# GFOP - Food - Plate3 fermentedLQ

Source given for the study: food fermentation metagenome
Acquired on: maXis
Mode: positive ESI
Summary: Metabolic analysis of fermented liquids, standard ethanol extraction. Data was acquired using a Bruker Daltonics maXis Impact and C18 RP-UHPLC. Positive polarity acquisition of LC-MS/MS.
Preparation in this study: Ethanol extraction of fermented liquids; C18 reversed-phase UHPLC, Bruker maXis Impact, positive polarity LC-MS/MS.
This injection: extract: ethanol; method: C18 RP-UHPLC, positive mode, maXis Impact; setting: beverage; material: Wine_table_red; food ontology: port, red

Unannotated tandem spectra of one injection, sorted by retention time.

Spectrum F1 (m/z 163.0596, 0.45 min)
<mz_values>77.040 85.029 91.054 93.068 101.022 103.054 105.044 107.050 118.066 120.080 138.054</mz_values>
<intensity_values>4 3 5 6 3 59 9 5 3 100 14</intensity_values>

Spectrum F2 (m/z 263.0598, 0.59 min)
<mz_values>100.009 105.002 114.007 126.007 128.022 140.005 144.980 149.009 154.020 158.996 168.019 172.975 177.008 182.034 190.986 191.023 208.997 237.030</mz_values>
<intensity_values>11 23 100 26 18 46 9 11 41 10 13 13 10 20 16 14 26 8</intensity_values>

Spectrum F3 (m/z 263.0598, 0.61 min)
<mz_values>100.010 105.002 114.007 117.002 126.007 126.969 128.023 130.999 140.004 149.009 154.020 168.018 172.975 173.013 182.033 190.985 191.024 208.997</mz_values>
<intensity_values>11 20 100 9 19 8 24 8 42 11 35 13 11 10 16 20 11 19</intensity_values>

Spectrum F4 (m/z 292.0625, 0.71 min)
<mz_values>111.002 114.007 120.006 128.024 133.015 134.005 137.000 143.009 146.005 147.011 157.024 160.002 174.017 183.023 190.985 208.995 211.035 237.029</mz_values>
<intensity_values>26 100 48 57 26 51 25 56 65 31 51 67 44 31 25 38 53 29</intensity_values>

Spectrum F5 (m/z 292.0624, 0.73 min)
<mz_values>101.023 111.003 114.007 120.007 124.010 128.022 133.016 134.005 143.009 146.003 147.011 157.025 160.002 174.017 177.007 190.986 211.037 237.028</mz_values>
<intensity_values>46 31 93 62 36 66 31 38 61 80 36 43 73 100 32 37 53 42</intensity_values>

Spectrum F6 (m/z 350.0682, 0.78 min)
<mz_values>111.003 134.004 139.003 143.007 144.007 148.021 153.012 156.996 157.025 158.995 166.002 177.006 180.016 191.020 203.020 217.037 233.034 240.039</mz_values>
<intensity_values>27 30 37 60 33 35 51 44 76 26 62 30 26 32 100 23 32 49</intensity_values>

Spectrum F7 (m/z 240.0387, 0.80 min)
<mz_values>68.998 87.008 111.007 115.004 115.039 120.006 129.017 133.049 134.006 139.002 140.005 143.006 157.014 157.049 158.052 158.996 185.043</mz_values>
<intensity_values>8 5 48 5 19 10 37 23 3 100 6 3 19 56 7 5 4</intensity_values>

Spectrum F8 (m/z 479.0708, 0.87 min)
<mz_values>162.076 163.040 187.028 191.022 205.004 205.038 215.021 233.032 243.047 251.044 256.116 257.120 259.022 259.077 259.109 260.082 261.076 261.145</mz_values>
<intensity_values>7 8 7 9 6 9 10 13 20 19 100 15 43 76 10 9 6 12</intensity_values>

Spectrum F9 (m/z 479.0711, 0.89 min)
<mz_values>162.077 163.039 187.032 191.021 197.012 205.001 205.037 215.023 223.048 233.032 235.018 243.047 251.044 256.115 257.119 259.021 259.080 261.143</mz_values>
<intensity_values>12 13 6 7 8 6 9 17 6 26 7 17 20 100 26 37 44 23</intensity_values>

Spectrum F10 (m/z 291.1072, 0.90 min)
<mz_values>84.045 97.026 99.044 101.023 102.028 107.018 127.037 129.053 151.030 154.044 163.040 176.079 198.980 216.990 217.033 245.019</mz_values>
<intensity_values>4 7 4 100 8 4 6 24 4 5 8 4 8 12 4 9</intensity_values>

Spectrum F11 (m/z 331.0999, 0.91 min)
<mz_values>86.096 105.033 120.007 135.043 149.060 150.064 153.011 156.998 158.999 163.039 164.043 166.000 167.032 177.007 203.024 233.029 240.038 331.100</mz_values>
<intensity_values>14 17 8 17 100 12 8 10 8 78 10 11 10 9 9 11 8 72</intensity_values>

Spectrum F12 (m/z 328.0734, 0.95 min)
<mz_values>101.023 120.008 129.054 135.042 143.009 144.007 145.028 149.057 153.014 156.997 157.026 158.995 163.038 166.002 180.001 203.020 213.125 240.038</mz_values>
<intensity_values>79 20 44 21 16 24 16 22 13 15 24 20 100 28 13 25 13 15</intensity_values>
